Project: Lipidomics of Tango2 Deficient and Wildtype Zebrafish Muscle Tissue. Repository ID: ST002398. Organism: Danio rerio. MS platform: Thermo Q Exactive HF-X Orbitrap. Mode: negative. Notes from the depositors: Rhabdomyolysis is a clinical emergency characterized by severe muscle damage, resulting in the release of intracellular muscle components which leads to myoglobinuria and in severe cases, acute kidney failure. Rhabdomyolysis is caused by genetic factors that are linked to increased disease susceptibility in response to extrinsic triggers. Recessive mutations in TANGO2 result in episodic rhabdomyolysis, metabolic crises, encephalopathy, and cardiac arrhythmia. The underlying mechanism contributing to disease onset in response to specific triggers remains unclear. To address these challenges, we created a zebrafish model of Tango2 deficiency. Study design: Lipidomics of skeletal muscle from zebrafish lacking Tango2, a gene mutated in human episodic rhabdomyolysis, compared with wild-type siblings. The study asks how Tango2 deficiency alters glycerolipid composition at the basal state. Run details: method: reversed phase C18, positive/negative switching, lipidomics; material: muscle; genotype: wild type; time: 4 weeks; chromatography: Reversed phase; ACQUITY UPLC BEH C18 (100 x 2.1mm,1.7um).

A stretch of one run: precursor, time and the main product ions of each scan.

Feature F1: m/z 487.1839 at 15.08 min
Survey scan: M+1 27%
mz_array: [62.9909,73.0398,85.0398,142.8716,160.8437,173.0582,215.9301,259.1068,426.9830,446.9929,487.1840]
intensity_array: [4,61,7,4,4,9,40,100,6,6,62]

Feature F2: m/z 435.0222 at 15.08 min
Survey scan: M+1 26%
mz_array: [215.9064,215.9331,307.0003,327.0062,347.0123,374.9888,394.9989,415.0231,435.0234]
intensity_array: [3,1,1,3,3,1,1,2,100]

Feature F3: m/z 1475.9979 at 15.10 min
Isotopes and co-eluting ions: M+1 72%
mz_array: [152.9953,155.1993,178.8565,255.2316,277.2159,279.2326,280.2360,281.2490,301.7111,307.2640,708.5544,1065.9044]
intensity_array: [78,12,14,24,32,100,13,79,25,18,39,14]

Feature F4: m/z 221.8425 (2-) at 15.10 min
mz_array: [60.8614,118.8990,121.0289,141.8670,162.8385,176.8367,186.8724,202.8869,203.8322,203.8759,204.8842,215.3096,219.8457,221.8425]
intensity_array: [1,1,1,1,9,6,1,1,2,1,1,4,1,100]

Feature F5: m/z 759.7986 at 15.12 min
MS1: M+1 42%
mz_array: [54.0398,60.9449,80.8950,239.7266,245.9121,701.9839,759.7997]
intensity_array: [8,13,6,9,7,11,100]

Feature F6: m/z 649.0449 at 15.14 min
mz_array: [213.0144,218.1548,328.1492,347.0121,367.0199,387.0240,434.0260,435.0234,488.0201,521.0209,541.0289,580.0503,629.0410,649.0461]
intensity_array: [2,3,1,1,1,1,1,14,1,1,1,2,3,100]

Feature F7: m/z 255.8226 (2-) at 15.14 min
mz_array: [219.8455]
intensity_array: [100]

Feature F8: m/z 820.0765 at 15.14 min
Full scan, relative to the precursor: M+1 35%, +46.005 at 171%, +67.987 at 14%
mz_array: [60.9418,60.9452,175.8784,222.8808,281.2482,373.6668,468.0940,701.9321,702.0751,820.0798]
intensity_array: [23,19,11,11,13,12,11,19,19,100]

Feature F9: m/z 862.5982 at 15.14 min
mz_array: [60.9429,172.1152,689.6917,702.1065,750.3752]
intensity_array: [81,41,36,100,40]

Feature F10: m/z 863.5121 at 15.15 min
mz_array: [60.9434,76.9810,213.0149,299.8026,702.1707]
intensity_array: [100,41,80,42,61]

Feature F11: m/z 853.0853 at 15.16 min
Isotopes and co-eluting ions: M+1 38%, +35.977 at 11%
mz_array: [60.9450,83.9365,128.9061,213.0139,301.7067,784.2233,853.0908]
intensity_array: [21,12,9,21,29,12,100]

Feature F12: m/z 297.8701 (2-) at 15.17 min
mz_array: [134.8939,219.8454,228.9031,246.8691,260.8849,261.8929]
intensity_array: [6,40,5,20,28,100]

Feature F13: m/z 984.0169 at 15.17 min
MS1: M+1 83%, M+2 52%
mz_array: [118.0436,215.7650,372.3935,972.2630,984.0103]
intensity_array: [20,100,24,24,89]

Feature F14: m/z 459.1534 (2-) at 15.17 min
mz_array: [60.7842,60.7875,215.7266,215.7535,245.0909,459.1504]
intensity_array: [4,4,11,14,100,25]

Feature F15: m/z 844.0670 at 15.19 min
mz_array: [60.9489,60.9520,107.1470,232.8589,251.8775,605.0073,709.0898]
intensity_array: [30,78,35,29,32,36,100]

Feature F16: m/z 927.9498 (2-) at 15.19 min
mz_array: [64.5028,90.6048,93.4808,99.2052,118.1309,122.9380,128.3485,207.5403,238.2380,301.6575]
intensity_array: [31,34,36,28,35,36,33,32,31,100]

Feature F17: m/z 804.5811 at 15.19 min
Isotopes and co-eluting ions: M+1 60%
mz_array: [57.9133,60.9428,79.9186,100.8954,255.2326,281.2496,371.9639,702.2836]
intensity_array: [19,42,18,15,47,100,17,31]

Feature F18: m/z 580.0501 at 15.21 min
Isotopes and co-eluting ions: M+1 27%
mz_array: [74.8847,77.9300,125.1646,219.0017,310.2366,367.0362,491.0455,531.7527,559.0389,560.0437,574.4197,580.0502]
intensity_array: [1,1,1,2,1,8,1,1,2,2,1,100]

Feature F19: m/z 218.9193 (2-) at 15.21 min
mz_array: [61.9873,132.9903,160.8416,170.9870,172.8828,174.9897,178.9924,184.8768,190.9922,198.9817,198.9999,201.8339,201.8800,202.8869]
intensity_array: [16,12,100,21,12,66,24,13,16,30,45,48,12,21]

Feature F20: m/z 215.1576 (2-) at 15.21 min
mz_array: [60.5930,125.8724,126.8804,127.8702,128.9947,153.1285,157.8627,159.0421,166.9922,171.1027,182.8590,194.9877,195.0062,219.0928]
intensity_array: [8,100,11,6,7,11,31,12,28,7,42,49,10,25]

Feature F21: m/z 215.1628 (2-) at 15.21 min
mz_array: [60.8555,61.9877,82.3547,116.9948,125.8725,128.9951,153.1286,157.8628,159.0423,166.9924,182.8597,194.9873,195.0059,197.1184]
intensity_array: [10,7,7,11,100,14,11,32,12,36,61,54,13,9]

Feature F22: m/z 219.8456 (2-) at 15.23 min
mz_array: [129.8665,159.8931,160.8416,166.8663,184.8758,201.8347,201.8799,202.8869,219.8455]
intensity_array: [1,1,8,1,1,2,1,2,100]

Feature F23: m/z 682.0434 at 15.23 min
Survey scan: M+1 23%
mz_array: [60.9426,143.0107,213.0142,229.0094,239.0111,453.0334,453.1059,650.0532,682.0435]
intensity_array: [6,22,40,4,6,100,6,8,43]

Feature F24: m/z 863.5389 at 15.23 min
mz_array: [60.9469,213.0151,476.0879,702.2114]
intensity_array: [100,74,41,50]

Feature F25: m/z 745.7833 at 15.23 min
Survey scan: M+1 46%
mz_array: [129.9084,136.9323,152.9957,218.0253,255.2331,281.2488,282.2521,745.7888]
intensity_array: [15,19,18,100,16,31,23,96]

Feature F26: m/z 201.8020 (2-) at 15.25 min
mz_array: [164.8357,166.8328,201.8020]
intensity_array: [100,31,86]

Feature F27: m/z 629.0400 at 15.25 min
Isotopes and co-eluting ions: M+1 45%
mz_array: [177.9353,230.1606,432.1520,481.0070,521.0280,602.4243,608.0247,629.0399]
intensity_array: [1,1,1,2,1,1,1,100]

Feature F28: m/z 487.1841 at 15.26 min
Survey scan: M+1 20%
mz_array: [50.0448,73.0398,85.0398,101.1077,128.1426,173.0574,215.9124,215.9386,259.1068,456.3152,466.9936,487.1844]
intensity_array: [5,62,11,5,5,10,14,33,100,4,6,63]

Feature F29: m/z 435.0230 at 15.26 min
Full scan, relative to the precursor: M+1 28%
mz_array: [80.9808,88.0145,126.0000,201.9454,327.0054,345.0200,347.0101,367.0193,395.0043,415.0136,435.0234]
intensity_array: [1,1,1,1,2,1,2,1,1,2,100]

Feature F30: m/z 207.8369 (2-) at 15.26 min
mz_array: [125.8725,127.8695,157.8626,159.8596,161.8854,162.8386,163.8465,207.8372]
intensity_array: [51,100,13,23,4,41,40,7]

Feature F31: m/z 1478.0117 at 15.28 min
mz_array: [152.9955,178.9594,218.1136,279.2315,281.2477,307.2643,599.7888,960.0729]
intensity_array: [86,21,100,90,67,30,23,23]

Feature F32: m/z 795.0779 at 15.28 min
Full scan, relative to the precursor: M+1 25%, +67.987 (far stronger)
mz_array: [60.9449,101.9418,315.0186,528.4573,589.3531,607.9927,701.7419,795.0737]
intensity_array: [54,22,25,28,28,27,26,100]

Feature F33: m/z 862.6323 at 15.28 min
mz_array: [60.9420,80.0278,103.9280,213.0146,301.7031,337.8926,374.2490,641.4592,702.0966]
intensity_array: [77,27,29,36,100,28,31,27,55]

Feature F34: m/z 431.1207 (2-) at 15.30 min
mz_array: [57.0082,60.9520,143.0487,171.0565,173.0582,199.0374,211.0696,231.0083,231.0752,282.9971,321.0167,370.9859,390.9934,411.0018]
intensity_array: [7,12,8,5,45,68,5,7,100,7,5,6,18,27]

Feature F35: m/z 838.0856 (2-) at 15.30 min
mz_array: [145.7853,152.9951,213.3000,283.2615,284.2657,668.6001,701.6048,838.0856,861.9356,1050.3842,1164.8905]
intensity_array: [3,6,3,12,8,3,5,100,3,4,3]

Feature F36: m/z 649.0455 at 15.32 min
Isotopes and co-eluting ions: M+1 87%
mz_array: [101.9221,109.9688,176.9855,213.0147,218.1456,347.0117,367.0187,387.0215,434.0286,435.0232,456.6718,580.0524,629.0416,649.0461]
intensity_array: [1,1,1,4,6,3,1,2,2,20,1,2,3,100]

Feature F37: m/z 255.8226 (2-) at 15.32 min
mz_array: [219.8455]
intensity_array: [100]

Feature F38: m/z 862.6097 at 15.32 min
mz_array: [60.9443,60.9471,61.9519,110.9846,213.0146,222.9301,247.9168,344.6760,403.8393,501.5176,701.5762,701.6929,755.1265,801.6243]
intensity_array: [73,62,49,49,100,54,43,50,51,49,60,68,57,51]

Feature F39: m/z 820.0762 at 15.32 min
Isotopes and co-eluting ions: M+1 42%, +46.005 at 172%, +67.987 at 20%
mz_array: [60.9494,60.9524,305.1169,409.1399,426.0809,457.2455,542.6417,552.9300,708.9793,820.0749]
intensity_array: [20,27,13,13,13,13,13,12,38,100]

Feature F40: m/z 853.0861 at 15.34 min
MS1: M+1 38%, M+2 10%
mz_array: [213.0138,346.2568,357.8305,589.7689,724.3543,853.0915]
intensity_array: [11,11,10,10,11,100]

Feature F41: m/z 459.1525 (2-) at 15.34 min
mz_array: [245.0910,301.6580,459.1517]
intensity_array: [100,9,27]

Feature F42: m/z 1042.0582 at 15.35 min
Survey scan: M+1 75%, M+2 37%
mz_array: [130.1205,575.4848,702.9869,760.5038,1042.0471]
intensity_array: [30,28,41,30,100]

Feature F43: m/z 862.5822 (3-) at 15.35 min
mz_array: [252.6297,701.6133,1000.7415]
intensity_array: [89,100,98]

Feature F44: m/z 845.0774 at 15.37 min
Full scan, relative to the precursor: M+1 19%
mz_array: [60.9451,288.8127,689.7344,702.2534,845.0777]
intensity_array: [96,37,44,52,100]

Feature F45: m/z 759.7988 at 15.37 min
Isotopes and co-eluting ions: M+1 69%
mz_array: [60.9517,136.0412,702.4120,708.7460,759.7988]
intensity_array: [40,15,17,49,100]

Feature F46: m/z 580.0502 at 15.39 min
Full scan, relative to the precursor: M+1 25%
mz_array: [60.9479,125.1011,155.0947,159.9002,176.9502,215.8698,259.1989,367.0357,491.0499,531.9736,559.0377,560.0438,580.0502]
intensity_array: [1,1,1,1,1,1,1,9,1,1,2,2,100]

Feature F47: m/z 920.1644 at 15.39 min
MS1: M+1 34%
mz_array: [219.0807,242.0779,867.6704,920.1674]
intensity_array: [100,46,43,64]

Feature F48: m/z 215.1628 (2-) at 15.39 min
mz_array: [60.5918,78.9175,125.8725,127.8700,128.9952,153.1277,157.8631,159.0421,166.9925,182.8596,194.9874,195.0069,215.1657,219.1002]
intensity_array: [11,8,100,7,13,14,29,9,33,49,59,15,8,25]

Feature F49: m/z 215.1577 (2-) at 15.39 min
mz_array: [60.9464,61.9875,116.9952,125.8725,128.9952,153.1280,157.8627,159.0428,164.9964,166.9919,182.8598,192.9986,194.9875,195.0065]
intensity_array: [16,10,16,100,15,18,30,14,10,45,72,8,78,17]

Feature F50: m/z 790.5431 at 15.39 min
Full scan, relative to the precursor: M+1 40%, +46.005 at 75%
mz_array: [60.9405,60.9438,78.9579,255.2344,283.2646,327.2343,387.1330,465.2962,575.5877,701.8527]
intensity_array: [65,69,40,35,100,44,37,40,38,64]

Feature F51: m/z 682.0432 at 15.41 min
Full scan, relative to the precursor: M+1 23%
mz_array: [143.0106,213.0141,218.9547,218.9812,229.0099,239.0114,453.0339,650.0482,682.0439]
intensity_array: [24,34,7,11,5,7,100,10,53]

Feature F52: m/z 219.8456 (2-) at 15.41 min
mz_array: [60.9465,160.8416,184.8763,201.8351,201.8795,202.8871,219.8455]
intensity_array: [1,7,1,2,1,2,100]

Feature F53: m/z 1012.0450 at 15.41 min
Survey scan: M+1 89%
mz_array: [79.0114,79.9278,107.1380,113.9269,136.9161,309.7420,332.4001,454.8011,583.0298,671.2249,1012.0439]
intensity_array: [10,10,10,10,10,12,10,11,10,10,100]

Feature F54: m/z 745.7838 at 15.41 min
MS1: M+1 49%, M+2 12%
mz_array: [55.9116,60.0757,60.9429,254.9656,255.2348,281.2491,282.2538,301.7049,702.1903,745.7808]
intensity_array: [7,7,23,10,10,19,17,30,9,100]

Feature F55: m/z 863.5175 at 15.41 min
mz_array: [60.9421,69.9567,213.0146,215.8514,244.0246,301.7068,449.3792,690.1712]
intensity_array: [76,28,76,36,35,100,34,35]

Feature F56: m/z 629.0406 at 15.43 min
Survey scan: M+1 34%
mz_array: [58.0609,63.9648,79.8842,116.0746,119.9123,521.0244,609.0324,629.0397]
intensity_array: [1,1,1,1,1,1,2,100]

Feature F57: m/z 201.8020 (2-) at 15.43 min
mz_array: [159.8932,164.8356,166.8327,201.8019]
intensity_array: [6,100,31,87]

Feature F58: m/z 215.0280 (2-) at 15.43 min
mz_array: [60.5917,116.9952,125.8726,128.9949,153.1280,157.8623,159.0423,166.9926,171.1018,182.8593,194.9874,195.0075,219.0833,219.1085]
intensity_array: [11,18,84,29,11,24,20,46,13,100,88,18,18,13]

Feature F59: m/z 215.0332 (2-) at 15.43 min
mz_array: [56.9851,60.8118,105.3889,122.8936,125.8723,128.9951,153.1277,157.8625,159.0419,166.9924,182.8596,194.9875,195.0067,197.1186]
intensity_array: [11,24,12,12,73,36,17,25,26,49,100,83,22,17]

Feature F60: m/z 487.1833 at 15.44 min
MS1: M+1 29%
mz_array: [73.0397,85.0399,173.0580,259.1068,467.0082,487.1833]
intensity_array: [73,7,10,100,4,52]

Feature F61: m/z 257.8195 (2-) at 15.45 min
mz_array: [219.8455,221.8424]
intensity_array: [45,100]

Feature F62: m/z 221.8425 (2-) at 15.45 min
mz_array: [60.9456,118.8986,121.0287,141.8679,162.8386,176.8367,177.9128,186.8731,202.8871,203.8319,203.8756,204.8831,219.8462,221.8425]
intensity_array: [1,1,1,1,10,7,1,1,1,3,1,2,1,100]

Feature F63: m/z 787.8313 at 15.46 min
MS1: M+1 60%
mz_array: [60.9512,78.9580,97.1118,152.9951,269.7277,281.2493,283.2651,441.8676,487.3986,709.4225,787.8307]
intensity_array: [19,17,7,16,9,11,20,9,8,14,100]

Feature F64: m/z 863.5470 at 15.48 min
mz_array: [60.9516,102.9113,111.8966,125.8300,213.0146,404.3379,710.6388,710.7789]
intensity_array: [100,31,35,34,84,40,71,73]

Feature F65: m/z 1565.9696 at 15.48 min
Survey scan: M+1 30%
mz_array: [137.7284,146.4896,179.0546,215.9149,215.9419,301.6584,502.0450,1053.1998]
intensity_array: [15,18,15,100,71,28,17,17]

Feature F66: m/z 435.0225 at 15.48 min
mz_array: [215.8973,215.9226,307.0024,327.0056,347.0123,367.0195,374.9879,395.0046,415.0148,435.0233]
intensity_array: [1,4,1,2,2,1,1,1,2,100]

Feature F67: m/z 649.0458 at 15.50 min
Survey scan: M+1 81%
mz_array: [136.9570,213.0150,218.1378,218.1638,347.0114,367.0194,387.0257,435.0235,435.0839,436.0312,521.0277,580.0487,629.0389,649.0460]
intensity_array: [1,3,5,2,3,3,1,20,2,1,1,2,4,100]

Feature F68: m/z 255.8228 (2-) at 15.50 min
mz_array: [219.8455]
intensity_array: [100]

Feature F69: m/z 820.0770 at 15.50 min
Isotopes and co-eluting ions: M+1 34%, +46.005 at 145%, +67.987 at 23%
mz_array: [60.9456,113.0403,281.6878,370.2358,820.0759]
intensity_array: [31,13,13,11,100]

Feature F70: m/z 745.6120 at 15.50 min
mz_array: [60.9465,62.0674,79.9625,162.9107,281.2500]
intensity_array: [76,31,31,30,100]

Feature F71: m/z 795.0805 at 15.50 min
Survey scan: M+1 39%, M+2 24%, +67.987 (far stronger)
mz_array: [56.0717,60.9437,154.1908,213.0151,255.2356,406.1053,701.5041,706.4816,795.0753]
intensity_array: [22,84,25,39,26,27,43,28,100]

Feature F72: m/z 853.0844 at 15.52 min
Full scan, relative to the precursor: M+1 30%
mz_array: [115.8812,169.1055,175.1989,213.0141,214.1848,381.1603,853.0887]
intensity_array: [11,11,11,21,12,11,100]

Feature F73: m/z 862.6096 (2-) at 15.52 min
mz_array: [60.5968,61.2952,79.8620,91.0531,96.4492,98.1138,135.1771,143.6215,213.0141,218.9841,219.0098,482.7415,508.1450]
intensity_array: [46,33,29,29,30,30,31,33,98,100,50,32,29]

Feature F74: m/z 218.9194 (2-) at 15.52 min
mz_array: [60.9494,61.9872,132.9898,160.8413,170.9872,172.8837,174.9896,178.9929,190.9922,198.9824,199.0001,201.8346,201.8790,202.8870]
intensity_array: [19,22,18,100,42,16,72,55,28,47,56,39,16,23]

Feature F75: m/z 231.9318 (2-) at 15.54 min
mz_array: [84.9378,99.9249,100.9326,115.9198,116.9277,127.8696,129.9355,142.9436,143.9516,144.9227,147.9462,175.9415,186.9337,187.9419]
intensity_array: [23,100,36,67,53,13,30,31,45,23,14,94,53,62]

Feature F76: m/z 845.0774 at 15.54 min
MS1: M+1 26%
mz_array: [60.9455,536.6294,701.4514,778.3369,845.0744]
intensity_array: [67,35,70,34,100]

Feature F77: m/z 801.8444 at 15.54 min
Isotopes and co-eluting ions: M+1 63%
mz_array: [60.9440,60.9470,147.9859,701.5810,801.8443]
intensity_array: [10,22,9,17,100]

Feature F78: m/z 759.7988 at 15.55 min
mz_array: [60.9416,60.9448,301.7031,537.4305,578.6410,654.1201,701.3310,759.7950]
intensity_array: [21,13,23,9,9,12,14,100]

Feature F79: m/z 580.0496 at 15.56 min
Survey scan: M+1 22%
mz_array: [60.9457,60.9486,87.1109,367.0352,491.0456,506.0562,511.0526,532.0826,559.0385,560.0436,580.0501]
intensity_array: [1,1,1,9,2,1,1,1,2,2,100]

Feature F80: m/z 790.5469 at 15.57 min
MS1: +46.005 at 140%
mz_array: [168.1584,219.0807,219.1062,223.0177,224.0681,283.2676,301.0305,327.2315]
intensity_array: [28,63,100,30,32,64,30,66]

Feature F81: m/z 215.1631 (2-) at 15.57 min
mz_array: [60.5933,116.9950,125.8725,126.8804,128.9951,157.8626,159.0425,166.9921,182.8598,194.9873,195.0074,215.1659,219.0829,219.1091]
intensity_array: [6,6,100,9,14,24,11,30,61,63,17,10,11,15]

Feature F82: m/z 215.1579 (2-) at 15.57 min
mz_array: [60.7856,60.7884,116.9947,121.2864,125.8724,128.9949,153.1276,157.8625,159.0418,166.9925,167.0059,182.8591,194.9881,195.0065]
intensity_array: [11,9,9,7,100,14,13,24,14,44,9,75,65,13]

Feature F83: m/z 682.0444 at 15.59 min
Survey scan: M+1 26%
mz_array: [143.0107,213.0144,218.9737,239.0127,453.0337,650.0477,682.0444]
intensity_array: [19,34,13,5,100,8,49]

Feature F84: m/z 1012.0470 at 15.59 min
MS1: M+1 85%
mz_array: [104.4861,140.8090,447.2863,844.5959]
intensity_array: [90,97,100,97]

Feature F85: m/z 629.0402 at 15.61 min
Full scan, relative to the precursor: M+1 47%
mz_array: [219.9631,338.9955,347.2670,460.9973,609.0386,629.0395]
intensity_array: [1,1,1,1,2,100]

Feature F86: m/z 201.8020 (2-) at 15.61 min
mz_array: [159.8932,164.8356,166.8327,201.8019]
intensity_array: [5,100,30,85]

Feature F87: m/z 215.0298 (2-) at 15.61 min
mz_array: [60.9455,125.8724,128.9954,153.1282,157.8628,159.0423,166.9921,171.1027,182.8595,194.9876,195.0060,197.1182,215.0325,219.0870]
intensity_array: [15,98,29,16,24,18,47,11,86,100,18,10,13,15]

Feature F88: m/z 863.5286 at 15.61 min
mz_array: [92.9365,213.0141,219.0885,245.8871,291.7347,775.8542]
intensity_array: [19,36,100,21,20,21]

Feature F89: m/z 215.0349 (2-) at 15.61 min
mz_array: [116.9951,125.8726,128.9952,153.1285,157.8630,159.0423,166.9919,171.1015,182.8592,194.9877,195.0063,197.1192,215.0320,219.0827]
intensity_array: [13,100,23,26,36,16,52,15,88,96,20,12,16,40]

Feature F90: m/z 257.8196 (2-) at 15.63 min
mz_array: [219.8455,221.8424]
intensity_array: [43,100]

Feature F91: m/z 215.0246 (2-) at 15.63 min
mz_array: [60.8110,125.8726,128.9952,153.1290,157.8626,159.0419,164.9958,166.9923,171.1026,174.9994,182.8592,194.9875,195.0063,197.1194]
intensity_array: [21,100,23,17,29,25,11,68,15,14,88,98,21,14]
